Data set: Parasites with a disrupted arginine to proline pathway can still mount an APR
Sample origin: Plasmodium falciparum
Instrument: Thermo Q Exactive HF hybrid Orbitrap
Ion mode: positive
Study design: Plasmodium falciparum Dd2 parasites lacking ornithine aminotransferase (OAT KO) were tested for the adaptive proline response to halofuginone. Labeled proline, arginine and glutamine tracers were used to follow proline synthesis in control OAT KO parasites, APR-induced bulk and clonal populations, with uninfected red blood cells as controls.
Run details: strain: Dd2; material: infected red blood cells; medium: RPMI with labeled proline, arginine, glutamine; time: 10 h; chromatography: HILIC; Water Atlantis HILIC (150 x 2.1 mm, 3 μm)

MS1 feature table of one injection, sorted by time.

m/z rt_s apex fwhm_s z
165.113 310 9.4e5 14 -
393.239 310 5.9e5 4 1
718.537 311 2.3e6 4 1
720.554 311 6.3e5 4 1
692.521 311 3.5e6 3 1
577.519 311 3.2e6 3 1
599.503 311 2.7e6 3 1
601.519 311 1.3e6 3 1
605.551 311 7.6e5 3 1
603.534 311 2.8e6 3 1
223.081 311 1.4e6 3 -
261.037 311 5.6e5 2 -
673.479 311 4.8e5 3 1
156.065 311 4.6e5 2 -
449.148 311 4.2e5 2 1
258.118 311 1.5e6 2 -
625.518 311 9.8e5 3 1
202.071 311 7.8e5 3 1
196.170 312 1.8e6 2 -
169.049 313 2.4e6 2 -
157.024 313 5.4e5 1 -
186.222 313 2.2e6 5 -
137.046 313 1.8e6 2 -
168.065 313 1.4e6 6 -
223.081 313 3.8e6 2 -
198.185 313 3.5e6 2 -
240.108 313 3.1e6 2 -
196.170 313 2.3e6 2 -
158.027 313 1.9e6 1 -
127.039 313 5.8e5 3 -
268.104 314 1.0e6 5 1
137.046 315 1.6e6 2 -
250.987 315 1.3e6 5 -
172.133 315 6.5e5 4 -
157.024 315 1.1e6 4 -
118.065 315 8.0e5 7 -
97.028 316 2.0e6 4 -
141.055 316 1.2e6 3 -
150.055 316 7.6e5 9 -
100.076 316 3.1e6 11 -
109.028 316 4.2e5 5 -
97.028 317 2.2e6 1 -
74.096 317 1.1e6 6 -
118.065 317 8.5e5 1 -
300.201 317 8.5e5 7 1
127.039 317 8.3e5 5 1
102.128 317 7.4e5 13 -
283.175 317 5.9e5 7 1
158.027 318 2.0e6 3 -
141.000 318 7.1e5 16 1
168.065 318 1.1e6 5 -
118.065 318 8.6e5 2 -
85.028 318 5.0e5 20 -
141.054 318 1.6e6 3 -
186.222 318 1.6e6 1 -
111.044 319 1.4e6 6 1
259.121 319 7.0e5 11 -
95.049 319 4.2e5 12 -
205.071 319 3.3e6 6 1
137.046 319 2.1e6 3 -
81.033 319 4.8e5 12 -
97.028 319 2.4e6 3 1
145.049 319 9.5e5 12 -
616.175 319 9.0e5 15 1
127.039 319 8.7e5 2 -
172.133 319 8.3e5 2 -
123.044 319 8.0e5 9 -
151.039 319 5.0e5 11 1
286.149 320 2.0e6 12 -
141.054 320 1.7e6 5 1
139.039 320 7.6e5 11 -
157.049 320 6.8e5 10 1
109.028 320 4.5e5 7 1
279.093 320 1.2e6 24 -
74.096 320 1.1e6 3 -
197.173 320 4.1e5 14 -
100.076 320 3.3e6 3 -
172.133 320 8.7e5 1 -
118.065 320 8.3e5 3 -
250.987 321 1.7e6 6 -
127.039 321 7.6e5 2 -
141.000 321 6.8e5 2 -
85.028 321 4.1e5 5 -
205.071 322 2.6e6 1 -
137.046 322 2.0e6 3 -
186.222 322 1.3e6 3 -
195.088 322 1.1e6 18 -
269.088 322 4.8e5 6 1
100.076 322 3.2e6 3 -
158.027 323 2.0e6 3 -
118.065 323 8.2e5 2 1
250.987 323 1.8e6 2 -
205.071 323 2.2e6 3 -
216.085 324 1.3e6 34 -
186.221 324 1.1e6 1 -
165.113 325 5.3e5 1 -
193.071 325 4.1e5 8 -
158.027 325 2.3e6 2 -
141.000 325 7.3e5 10 -
97.028 326 1.2e6 2 -
197.173 326 4.1e5 2 1
137.046 326 7.8e5 2 -
158.027 326 1.9e6 5 -
250.987 326 2.3e6 2 -
74.096 326 1.2e6 3 -
228.107 326 1.1e6 8 -
100.076 327 3.3e6 8 -
165.113 327 6.1e5 2 -
196.170 327 3.2e6 17 -
118.065 327 8.6e5 15 -
296.045 327 6.9e5 9 1
186.222 327 1.1e6 6 -
172.133 327 9.1e5 10 -
233.063 327 6.8e5 6 -
236.114 327 5.8e5 39 1
204.086 328 1.6e6 1 -
165.113 328 6.5e5 4 -
550.628 328 1.1e6 3 1
258.118 328 1.6e6 1 -
204.087 329 2.6e6 1 -
204.086 330 3.3e6 1 -
126.055 331 9.5e5 9 1
186.076 331 7.7e5 2 -
197.173 331 4.3e5 21 1
158.027 331 2.0e6 2 -
216.085 331 1.2e6 8 -
102.128 331 6.5e5 3 -
774.541 332 3.5e6 3 1
100.075 332 2.7e6 6 -
124.087 333 3.6e6 5 -
244.079 334 1.0e6 2 -
168.065 334 8.2e5 1 -
83.616 335 6.6e5 2 -
788.520 335 8.1e5 4 -
83.617 335 4.4e5 4 -
766.571 335 4.3e5 3 1
74.096 335 4.6e5 1 -
168.065 336 1.2e6 2 -
205.090 336 8.3e5 2 -
738.542 336 7.4e5 3 1
83.616 336 6.2e5 4 -
344.227 336 5.9e5 7 -
790.536 336 1.4e6 4 1
793.555 336 6.9e5 4 -
158.027 337 1.5e6 4 -
138.055 337 3.3e6 4 -
222.097 337 1.4e6 4 -
168.065 337 1.4e6 1 -
722.510 337 8.9e5 3 1
792.552 337 1.3e6 4 -
794.568 337 1.3e6 3 1
796.584 337 7.9e5 3 1
267.154 337 7.1e5 8 1
144.065 337 5.3e5 1 1
144.065 338 5.6e5 6 1
728.558 338 2.0e6 3 1
730.574 338 1.7e6 3 1
222.097 338 1.4e6 3 1
205.090 338 1.0e6 4 1
755.576 338 9.7e5 4 1
782.604 338 7.9e5 3 1
187.079 338 4.9e5 8 -
244.079 338 3.3e6 3 -
118.065 338 5.9e5 1 -
195.088 338 4.8e5 3 -
124.087 339 2.5e6 3 -
726.542 339 2.2e6 4 1
168.065 339 1.2e6 1 -
738.505 339 7.4e5 5 1
82.279 339 6.1e5 4 -
82.279 339 4.0e5 4 -
136.062 339 9.7e5 1 -
100.075 339 2.2e6 2 -
118.065 339 5.8e5 1 -
158.027 340 1.7e6 1 -
74.096 340 5.0e5 2 -
702.542 340 3.1e6 3 1
205.068 340 4.9e5 2 -
158.027 341 1.7e6 1 -
141.000 341 6.6e5 1 -
118.065 341 6.1e5 1 -
700.526 341 1.1e6 3 1
74.096 341 6.4e5 2 -
126.055 341 5.7e5 4 -
746.569 341 3.3e6 3 1
124.087 341 2.7e6 2 -
136.062 341 1.9e6 3 1
222.097 341 1.0e6 2 -
205.068 341 6.5e5 3 -
172.133 341 5.3e5 4 -
118.065 342 6.2e5 4 -
141.000 342 5.8e5 3 -
158.027 342 1.5e6 2 -
216.085 342 1.0e6 8 -
577.518 343 4.3e5 4 1
304.299 343 8.7e5 4 1
74.096 343 6.0e5 1 -
158.027 343 1.2e6 1 -
136.062 343 8.8e5 2 -
186.076 343 8.2e5 4 -
